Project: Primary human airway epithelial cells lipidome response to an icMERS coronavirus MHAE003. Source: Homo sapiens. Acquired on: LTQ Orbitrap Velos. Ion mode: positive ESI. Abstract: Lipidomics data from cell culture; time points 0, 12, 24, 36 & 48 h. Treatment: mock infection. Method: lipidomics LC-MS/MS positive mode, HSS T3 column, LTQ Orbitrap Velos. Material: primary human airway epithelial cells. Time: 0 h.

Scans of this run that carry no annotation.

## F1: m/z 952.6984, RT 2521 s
255.3075: 100% / 255.9412: 10% / 515.5485: 3% / 935.1334: 4% / 935.9576: 19%

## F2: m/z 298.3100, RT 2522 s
297.3344: 34% / 298.1961: 1% / 298.2120: 1% / 298.2420: 1% / 298.3102: 100% / 298.3449: 13%

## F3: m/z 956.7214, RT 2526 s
227.2825: 72% / 255.2885: 100% / 256.1621: 8% / 299.2875: 3% / 359.3781: 4% / 387.4081: 5% / 938.8639: 5% / 940.0233: 9%

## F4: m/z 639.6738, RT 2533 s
285.3175: 8% / 369.4164: 6% / 373.3292: 7% / 386.4094: 7% / 401.4335: 6% / 431.6929: 7% / 433.8720: 6% / 507.6828: 11% / 515.5984: 34% / 516.4979: 11% / 540.5228: 7% / 542.7584: 8% / 551.4962: 13% / 565.7773: 17% / 576.6279: 27% / 579.6822: 18% / 581.7031: 24% / 583.5292: 90% / 584.4383: 17% / 591.4916: 8% / 594.8910: 15% / 603.6967: 10% / 604.7568: 22% / 607.7662: 6% / 610.0085: 11% / 611.6324: 12% / 621.7226: 100% / 622.8340: 40%

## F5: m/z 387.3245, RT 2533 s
173.1438: 9% / 201.1975: 100% / 217.2096: 9% / 219.1530: 10% / 331.2406: 15% / 369.4457: 12%

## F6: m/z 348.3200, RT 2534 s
119.1534: 12% / 123.1384: 100% / 123.8733: 19% / 137.0068: 38% / 176.2263: 22% / 180.8374: 26% / 203.2521: 27% / 218.0034: 10% / 221.2397: 10% / 236.2148: 10% / 251.2402: 12% / 263.2894: 31% / 264.2832: 16% / 276.3114: 31% / 288.6963: 21% / 291.3283: 70% / 304.3312: 35% / 306.2687: 15% / 307.2824: 19% / 329.9178: 53%

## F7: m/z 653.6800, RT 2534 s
92.9151: 3% / 95.0846: 4% / 96.0513: 3% / 133.0855: 7% / 141.9089: 3% / 201.9872: 4% / 223.9102: 3% / 224.1963: 4% / 244.1570: 3% / 255.2311: 100% / 256.2336: 10% / 263.0703: 3% / 283.2631: 6% / 306.3350: 3% / 326.3389: 4% / 327.3449: 18% / 328.3477: 7% / 340.3545: 9% / 348.3150: 6% / 419.2042: 4% / 481.5059: 3% / 563.4270: 4% / 594.5683: 3% / 614.3152: 4% / 621.5083: 44% / 625.1959: 3% / 640.4218: 3% / 650.5925: 5%

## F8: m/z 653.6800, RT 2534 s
255.2795: 63% / 256.2602: 9% / 341.3129: 7% / 403.3180: 6% / 471.4992: 5% / 521.6502: 9% / 527.5217: 4% / 531.4735: 6% / 535.6679: 6% / 555.6309: 5% / 568.5447: 6% / 577.7643: 10% / 579.7545: 4% / 590.8165: 10% / 591.7365: 7% / 593.6868: 13% / 595.7552: 24% / 596.9746: 9% / 597.5850: 46% / 606.6688: 7% / 607.7646: 5% / 608.7538: 11% / 617.6901: 11% / 621.7341: 100% / 622.6133: 5% / 635.0376: 8% / 635.7060: 64% / 636.6805: 26%

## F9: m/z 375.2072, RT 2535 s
263.0826: 16% / 319.1450: 71% / 375.2072: 100%

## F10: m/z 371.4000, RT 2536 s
116.9676: 11% / 189.1261: 4% / 195.0355: 100% / 203.1425: 8% / 268.9499: 7% / 283.3180: 5% / 285.0089: 25% / 300.3242: 3% / 301.3285: 18% / 310.9962: 8% / 329.0064: 10% / 343.3753: 33% / 353.0448: 4% / 353.3598: 20% / 355.0689: 26%

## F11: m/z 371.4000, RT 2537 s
329.1557: 5% / 353.4196: 13% / 355.2000: 100% / 355.8251: 8%

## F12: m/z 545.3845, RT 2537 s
445.9088: 3% / 472.5641: 3% / 487.4989: 100% / 488.5535: 7% / 489.8563: 34% / 500.6105: 9% / 501.5652: 12% / 511.5670: 4% / 518.7038: 3% / 527.7358: 17% / 528.7164: 31% / 529.5887: 25%

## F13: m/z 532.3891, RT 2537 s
375.2077: 64% / 431.2706: 100% / 487.3328: 54%

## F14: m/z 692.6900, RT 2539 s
184.1811: 100% / 185.1757: 7% / 327.1664: 17% / 437.0112: 8% / 478.6743: 7% / 550.9519: 7% / 563.5867: 7% / 577.6443: 31% / 579.6387: 17% / 580.6502: 13% / 593.7361: 9% / 616.6613: 10% / 619.6625: 7% / 629.7073: 7% / 632.9576: 8% / 633.7280: 15% / 634.7326: 31% / 635.7305: 17% / 636.5629: 20% / 637.6555: 13% / 638.5319: 7% / 639.7012: 10% / 646.7165: 10% / 647.6820: 11% / 649.6886: 11% / 656.5332: 10% / 674.8154: 64% / 675.8289: 63%

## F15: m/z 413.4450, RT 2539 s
103.0751: 28% / 149.0588: 79% / 203.1084: 16% / 203.9288: 14% / 205.0960: 16% / 217.0535: 14% / 246.1555: 21% / 308.3398: 17% / 308.3615: 16% / 311.3158: 31% / 344.4189: 16% / 344.9763: 48% / 354.3717: 62% / 368.3844: 32% / 380.3881: 46% / 396.3301: 41% / 396.3762: 20% / 413.4497: 100%

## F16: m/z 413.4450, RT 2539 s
229.2396: 4% / 286.8374: 5% / 312.3891: 4% / 333.3535: 3% / 353.7422: 7% / 357.3860: 7% / 366.6867: 5% / 379.4357: 4% / 397.4898: 100% / 398.4087: 12%

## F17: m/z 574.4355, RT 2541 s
121.1350: 14% / 135.0534: 11% / 292.3481: 77% / 309.2154: 13% / 349.4305: 40% / 350.2716: 10% / 429.7158: 13% / 446.4476: 10% / 462.5505: 69% / 463.4432: 12% / 500.6528: 13% / 512.7499: 16% / 515.6948: 15% / 516.6701: 12% / 517.7028: 63% / 518.6138: 47% / 519.5775: 12% / 528.6578: 13% / 529.5482: 40% / 530.6987: 48% / 537.8354: 57% / 538.8061: 16% / 539.6328: 15% / 544.3256: 14% / 555.7692: 52% / 556.7906: 100% / 557.6806: 36% / 558.6651: 21%

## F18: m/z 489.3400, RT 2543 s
376.3867: 8% / 377.4119: 8% / 431.4622: 10% / 432.4825: 77% / 433.4272: 100% / 434.0429: 8%

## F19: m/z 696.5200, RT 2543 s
153.1712: 7% / 184.1503: 31% / 185.1612: 11% / 186.1909: 6% / 334.3780: 4% / 364.4027: 100% / 365.4236: 5% / 383.4358: 10% / 475.6612: 4% / 551.6591: 5% / 555.6978: 15% / 583.6937: 4% / 597.7503: 3% / 598.6968: 6% / 611.5654: 4% / 620.8220: 4% / 633.4670: 3% / 636.7154: 29% / 637.6821: 17% / 638.9022: 6% / 640.6725: 4% / 658.8133: 8% / 659.9364: 6% / 661.0611: 3% / 677.8178: 12% / 678.7899: 47% / 679.7239: 14%

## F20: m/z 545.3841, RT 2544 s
152.0450: 4% / 161.1770: 3% / 165.1572: 4% / 189.8912: 4% / 232.2742: 4% / 260.9690: 3% / 335.2811: 3% / 383.7797: 5% / 387.1883: 4% / 388.1973: 7% / 394.2317: 4% / 433.8486: 27% / 447.6842: 4% / 457.6914: 7% / 461.5341: 4% / 464.8337: 8% / 485.6649: 9% / 488.7149: 44% / 489.5888: 100% / 492.4425: 11% / 499.7580: 15% / 500.5677: 23% / 503.6643: 9% / 510.6581: 3% / 513.7717: 8% / 517.7904: 4% / 526.8112: 36% / 527.7516: 52%

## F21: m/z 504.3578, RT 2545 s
164.1265: 5% / 199.2121: 12% / 203.1928: 3% / 281.3205: 3% / 282.1548: 4% / 392.4052: 9% / 441.4816: 4% / 442.5439: 4% / 443.8854: 5% / 446.4805: 5% / 447.4917: 40% / 448.4300: 100% / 449.2401: 11% / 461.5143: 4% / 470.7036: 12% / 476.5270: 5% / 485.6607: 16% / 486.5802: 57% / 487.5176: 88%

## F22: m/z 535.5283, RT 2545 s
281.1832: 14% / 419.4919: 3% / 423.3742: 9% / 475.5354: 11% / 477.6568: 5% / 479.4228: 100% / 480.2964: 6% / 488.7118: 4% / 489.5719: 16% / 490.5268: 50% / 503.2553: 17% / 517.6636: 49% / 519.1562: 57% / 520.7109: 10%

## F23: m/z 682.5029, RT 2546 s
195.1039: 10% / 196.2372: 100% / 264.3338: 9% / 502.7393: 11% / 664.7812: 6%

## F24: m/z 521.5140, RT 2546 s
123.0967: 7% / 149.1896: 4% / 195.1353: 5% / 197.2060: 7% / 209.2366: 4% / 211.2550: 16% / 219.2782: 8% / 237.2956: 22% / 265.3345: 5% / 445.6635: 3% / 463.5485: 22% / 464.8633: 6% / 465.5418: 15% / 475.6607: 3% / 491.4263: 4% / 502.9653: 7% / 503.6114: 100% / 504.5851: 17%

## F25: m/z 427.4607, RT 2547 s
173.2234: 3% / 203.1504: 4% / 231.2745: 4% / 233.1394: 3% / 245.2862: 5% / 255.3057: 3% / 259.2934: 5% / 269.2829: 35% / 273.0794: 3% / 287.3484: 12% / 301.1587: 4% / 315.2857: 17% / 325.3770: 6% / 329.3623: 7% / 343.4063: 9% / 357.3967: 8% / 371.3964: 25% / 409.4665: 100% / 410.4461: 11%

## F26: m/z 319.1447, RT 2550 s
187.0513: 3% / 263.0825: 100% / 319.1449: 28%

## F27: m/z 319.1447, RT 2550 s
263.2325: 100% / 264.0954: 10%

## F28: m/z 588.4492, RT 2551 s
412.9152: 5% / 474.5511: 7% / 475.6973: 9% / 476.6606: 10% / 485.8799: 6% / 487.4285: 70% / 488.5055: 58% / 489.5100: 100% / 490.5909: 6% / 496.7203: 6% / 502.6531: 7% / 504.6645: 7% / 514.7110: 7% / 525.6815: 6% / 528.7492: 8% / 529.7222: 10% / 530.6226: 21% / 531.7581: 14% / 532.5753: 23% / 542.9072: 9% / 543.6890: 11% / 544.5549: 9% / 546.7565: 6% / 552.8160: 9% / 558.7974: 5% / 569.7276: 37% / 570.7039: 79% / 571.7444: 17%

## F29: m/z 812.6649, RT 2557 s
431.4059: 15% / 487.4243: 100% / 488.0525: 4% / 627.7820: 3%

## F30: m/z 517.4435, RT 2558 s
405.4641: 100% / 406.0759: 6% / 445.4784: 4% / 461.4814: 6% / 502.5975: 12%

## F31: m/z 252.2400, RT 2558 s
113.1437: 11% / 138.1751: 100% / 154.0157: 11% / 180.9557: 20% / 210.2383: 4% / 234.2725: 5%

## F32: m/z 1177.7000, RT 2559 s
723.5552: 4% / 724.5580: 5% / 884.6055: 16% / 885.6087: 43% / 886.6111: 100% / 1133.7167: 11%

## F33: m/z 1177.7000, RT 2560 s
884.8767: 15% / 885.9315: 44% / 886.8837: 100% / 1160.1085: 6%

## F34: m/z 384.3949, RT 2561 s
103.0749: 20% / 122.1008: 6% / 173.0937: 8% / 232.9607: 7% / 272.2941: 14% / 283.7808: 7% / 310.3099: 53% / 323.3299: 100% / 354.3727: 21% / 366.3721: 42%

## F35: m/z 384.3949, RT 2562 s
110.1437: 30% / 132.0973: 31% / 138.0484: 32% / 187.2290: 26% / 197.2324: 70% / 300.6968: 86% / 301.7975: 29% / 327.7294: 100% / 330.3944: 65% / 334.8009: 48% / 337.2878: 92% / 339.3814: 68% / 340.7021: 68% / 342.6775: 35%

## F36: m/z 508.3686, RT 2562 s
95.0852: 3% / 109.1011: 6% / 123.1165: 5% / 138.1271: 4% / 140.1066: 6% / 308.3297: 3% / 314.3410: 100% / 490.4673: 8%

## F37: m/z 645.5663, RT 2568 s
526.6595: 7% / 532.6897: 6% / 533.6953: 7% / 558.7191: 100% / 572.6829: 3% / 585.7523: 4% / 587.7765: 15% / 589.6459: 11% / 600.6423: 3% / 609.8017: 4% / 626.9019: 4% / 627.8180: 25% / 628.6526: 23%

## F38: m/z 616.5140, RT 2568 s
141.0695: 31% / 142.1516: 9% / 475.5433: 22% / 476.4539: 69% / 477.4567: 11% / 500.7093: 9% / 501.6508: 11% / 502.7273: 10% / 503.5921: 45% / 504.6092: 25% / 510.5619: 6% / 528.6935: 10% / 538.7046: 11% / 542.0169: 9% / 542.7606: 8% / 553.7314: 6% / 556.7255: 15% / 557.6649: 15% / 558.6558: 86% / 559.7903: 23% / 560.7255: 22% / 570.6750: 12% / 571.6692: 13% / 582.8594: 8% / 597.6857: 27% / 598.7066: 100% / 599.6554: 36% / 607.5428: 13%

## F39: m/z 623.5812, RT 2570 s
228.2744: 6% / 511.5097: 11% / 547.0876: 3% / 547.7377: 100% / 548.6609: 5% / 549.7581: 4% / 560.8035: 3% / 563.6963: 7% / 565.6249: 9% / 566.8024: 4% / 567.5553: 99% / 568.3938: 5% / 578.7399: 11% / 605.0366: 5% / 605.8566: 27% / 606.7342: 10%

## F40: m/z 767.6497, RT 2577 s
411.3209: 3% / 429.3557: 100% / 431.3832: 7% / 441.3299: 4% / 457.4797: 6% / 459.4269: 58% / 626.7600: 23% / 749.6993: 28% / 750.7764: 13%

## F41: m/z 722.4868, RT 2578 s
184.1770: 6% / 333.3796: 6% / 359.3627: 3% / 364.4240: 8% / 390.4216: 28% / 581.6891: 4% / 635.5843: 100% / 663.6970: 4% / 703.7483: 7% / 704.7693: 14% / 705.7542: 8%

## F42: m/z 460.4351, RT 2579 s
113.0980: 31% / 127.0816: 6% / 131.1323: 100% / 145.0705: 8% / 146.1682: 12% / 147.1488: 4% / 194.1993: 3% / 310.3700: 4% / 342.6664: 5% / 353.6621: 5% / 403.4275: 6% / 404.3769: 26% / 414.6728: 6% / 416.5117: 5% / 432.7008: 4% / 443.4621: 18%

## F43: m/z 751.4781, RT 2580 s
184.1290: 36% / 185.0865: 5% / 635.6501: 21% / 636.6166: 100% / 637.7364: 5% / 639.9034: 3% / 645.7405: 3% / 650.8712: 4% / 652.8019: 3% / 653.8529: 9% / 675.7056: 17% / 691.7880: 4% / 693.5859: 24% / 705.9169: 5% / 716.3433: 3% / 717.0021: 5% / 719.8334: 3% / 732.7903: 4% / 733.8502: 26% / 734.7881: 5%

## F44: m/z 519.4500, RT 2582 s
406.4922: 100% / 407.4673: 45% / 408.1098: 4% / 503.6515: 32%

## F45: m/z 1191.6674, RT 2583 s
170.9960: 7% / 261.0273: 100% / 279.0380: 34% / 321.0483: 16% / 380.2460: 15% / 392.2474: 4% / 542.2983: 65% / 900.5781: 52% / 1147.6842: 4% / 1191.6705: 8%

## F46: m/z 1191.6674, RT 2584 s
542.5094: 26% / 780.7793: 8% / 882.8137: 5% / 900.8912: 100% / 1173.9930: 13%

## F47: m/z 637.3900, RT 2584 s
346.1267: 6% / 401.1857: 16% / 402.1901: 45% / 403.1927: 40% / 430.2216: 6% / 431.2258: 8% / 457.2489: 19% / 458.2521: 75% / 459.2556: 94% / 515.3181: 8% / 524.2628: 13% / 525.2666: 28% / 580.3251: 19% / 581.3284: 100% / 637.3914: 90%

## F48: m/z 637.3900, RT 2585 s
457.4200: 5% / 458.4276: 17% / 459.4261: 16% / 514.4931: 4% / 515.5052: 7% / 525.5196: 5% / 579.6653: 5% / 580.5413: 36% / 581.5148: 100% / 619.7014: 4%

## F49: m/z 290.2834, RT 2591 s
289.2133: 10% / 290.1436: 1% / 290.2076: 3% / 290.2244: 2% / 290.2837: 100% / 290.3518: 1%

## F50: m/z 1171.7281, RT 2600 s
572.5007: 25% / 586.5930: 13% / 620.8451: 16% / 669.9359: 17% / 691.0902: 18% / 732.6033: 15% / 747.6464: 14% / 772.3539: 19% / 782.7928: 23% / 792.2373: 20% / 810.9174: 49% / 824.3198: 15% / 839.8596: 13% / 851.8602: 18% / 856.7671: 23% / 882.0199: 20% / 885.3108: 16% / 917.0547: 73% / 919.0522: 30% / 945.5396: 14% / 1019.2500: 17% / 1071.0480: 17% / 1088.4581: 20% / 1111.9476: 30% / 1112.6680: 32% / 1138.8187: 39% / 1139.8778: 26% / 1155.2930: 100%

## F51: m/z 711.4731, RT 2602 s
155.1355: 11% / 309.3422: 20% / 475.4551: 23% / 476.4616: 37% / 505.4220: 13% / 517.5920: 27% / 530.5113: 13% / 549.7563: 13% / 574.7015: 16% / 575.7640: 14% / 599.6493: 19% / 613.7039: 14% / 634.6793: 12% / 635.6259: 12% / 636.8327: 11% / 637.6135: 15% / 639.8106: 11% / 647.7732: 11% / 651.6624: 24% / 652.6781: 19% / 653.8242: 29% / 655.5542: 45% / 665.7535: 14% / 675.7897: 17% / 679.9475: 12% / 692.8945: 31% / 693.7924: 100% / 694.6632: 61%
